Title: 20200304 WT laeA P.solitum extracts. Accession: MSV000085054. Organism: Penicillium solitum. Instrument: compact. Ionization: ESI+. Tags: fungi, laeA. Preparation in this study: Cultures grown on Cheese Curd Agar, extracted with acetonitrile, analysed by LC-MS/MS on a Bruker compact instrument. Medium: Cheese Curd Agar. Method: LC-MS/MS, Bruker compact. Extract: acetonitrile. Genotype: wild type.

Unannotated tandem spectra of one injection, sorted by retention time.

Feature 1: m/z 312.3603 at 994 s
mz,intensity
103.963,41
107.975,81
109.105,93
111.081,52
112.080,48
119.952,39
121.108,56
124.117,46
132.982,50
135.003,53
135.116,90
142.939,41
148.073,43
158.959,52
165.016,62
165.127,47
175.033,72
185.102,42
196.182,50
205.075,43
228.218,51
228.997,61
269.253,52
270.273,113
282.203,94
310.291,46
310.353,48
312.361,999

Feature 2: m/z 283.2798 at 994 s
mz,intensity
95.087,640
96.091,201
97.065,999
97.101,601
98.101,83
100.078,709
102.095,109
105.069,147
107.087,598
109.103,209
110.098,75
110.110,144
111.083,283
111.117,158
114.092,174
114.133,68
115.961,92
116.972,67
121.102,622
125.100,236
129.985,130
134.097,121
135.118,362
138.124,82
139.105,89
142.115,102
147.113,106
162.900,70
167.147,76
184.178,102
198.216,114
199.001,99
228.899,106
240.267,152
242.239,85
242.264,88

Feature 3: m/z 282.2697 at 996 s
mz,intensity
95.086,765
96.091,115
97.065,562
97.102,999
98.070,161
98.106,122
100.079,504
100.114,76
101.083,77
102.092,261
105.066,85
106.077,77
107.087,441
107.109,95
107.971,141
109.069,83
109.102,496
111.082,425
111.116,185
112.087,76
114.092,221
114.125,81
116.974,80
119.086,170
121.102,392
123.111,109
125.095,240
128.103,154
130.008,90
134.097,115
135.114,461
139.110,132
147.123,80
149.129,81
163.147,97
240.268,113

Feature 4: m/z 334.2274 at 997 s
mz,intensity
95.087,126
98.102,90
100.078,74
104.071,90
107.086,69
109.098,76
117.080,74
119.085,999
120.091,128
123.078,59
123.114,104
125.128,83
129.988,237
134.095,73
137.128,61
149.128,87
154.949,62
157.093,81
158.023,67
158.095,85
161.038,74
165.087,61
179.027,71
180.072,57
198.920,64
209.049,55
224.145,59
235.091,76
239.172,81
240.268,246
241.277,154
288.266,100
315.233,66
332.245,158
332.331,274
334.226,268

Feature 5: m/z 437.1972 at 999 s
mz,intensity
97.107,27
103.993,23
129.987,94
135.001,52
156.982,22
163.003,23
232.101,28
254.981,33
264.167,22
295.191,25
303.136,62
320.278,24
332.218,51
371.168,29
435.240,46
437.194,999

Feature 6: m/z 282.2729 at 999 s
mz,intensity
95.086,999
96.089,172
97.065,553
97.101,850
98.074,90
98.101,68
100.076,358
105.073,145
107.086,493
109.098,280
110.103,114
111.079,206
111.115,233
112.085,66
114.093,275
114.125,131
121.102,192
122.106,105
123.117,89
125.114,68
125.133,82
128.111,60
133.102,83
134.098,62
135.118,118
136.120,106
139.111,167
141.114,56
149.128,120
173.086,56
174.022,56
177.018,62
178.165,76
181.169,66
198.217,56
220.872,59

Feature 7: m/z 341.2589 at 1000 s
mz,intensity
95.086,411
97.068,666
99.112,522
104.996,422
107.966,422
109.102,566
118.039,511
129.985,688
135.001,822
140.954,522
146.010,444
158.090,500
161.018,999
168.961,411
169.012,544
174.138,444
175.950,433
179.068,555
184.201,400
186.217,511
188.982,477
197.168,566
203.057,433
204.059,444
204.986,400
208.046,566
217.075,588
218.080,522
232.222,522
233.011,677
233.081,400
255.062,422
257.043,599
259.125,577
280.262,710
296.299,688

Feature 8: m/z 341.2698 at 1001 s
mz,intensity
95.084,50
109.101,124
120.984,41
122.103,51
129.112,59
135.003,102
135.120,46
136.120,85
141.014,66
157.083,46
158.959,65
162.014,61
169.123,45
170.997,54
174.029,61
188.983,43
189.041,51
195.085,75
200.195,43
205.079,52
229.081,66
232.107,73
232.134,48
232.970,51
233.102,51
239.250,47
258.112,54
260.172,50
262.201,62
273.196,50
280.264,59
298.261,52
313.183,51
339.118,43
339.148,56
341.265,999

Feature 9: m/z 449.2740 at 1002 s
mz,intensity
345.233,302
447.281,489
447.350,999

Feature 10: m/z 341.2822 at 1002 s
mz,intensity
96.089,633
100.082,536
109.099,828
111.064,512
111.088,573
114.122,512
116.113,646
118.979,585
121.107,585
121.983,500
129.989,999
132.043,402
135.007,816
142.155,609
143.117,682
151.963,560
151.978,792
157.085,585
164.105,524
171.037,414
173.084,573
180.947,512
188.986,426
195.096,585
195.171,463
201.934,609
210.999,500
227.096,402
232.084,621
232.106,670
233.016,780
255.236,609
272.067,585
273.179,682
296.313,938
339.289,438

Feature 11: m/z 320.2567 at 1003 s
mz,intensity
318.240,999
320.256,275

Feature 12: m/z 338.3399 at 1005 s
mz,intensity
95.092,338
97.064,324
97.102,999
98.101,195
100.080,284
107.084,195
108.041,186
109.100,484
110.103,178
111.076,182
112.121,222
114.091,706
116.102,204
117.955,186
125.095,373
126.092,182
127.109,231
128.114,182
129.987,164
135.003,195
137.017,169
139.111,222
144.980,289
149.131,289
152.140,169
171.113,186
181.150,186
190.084,200
196.981,209
201.236,191
212.058,191
232.097,329
232.988,324
278.169,173
320.365,209
336.260,289
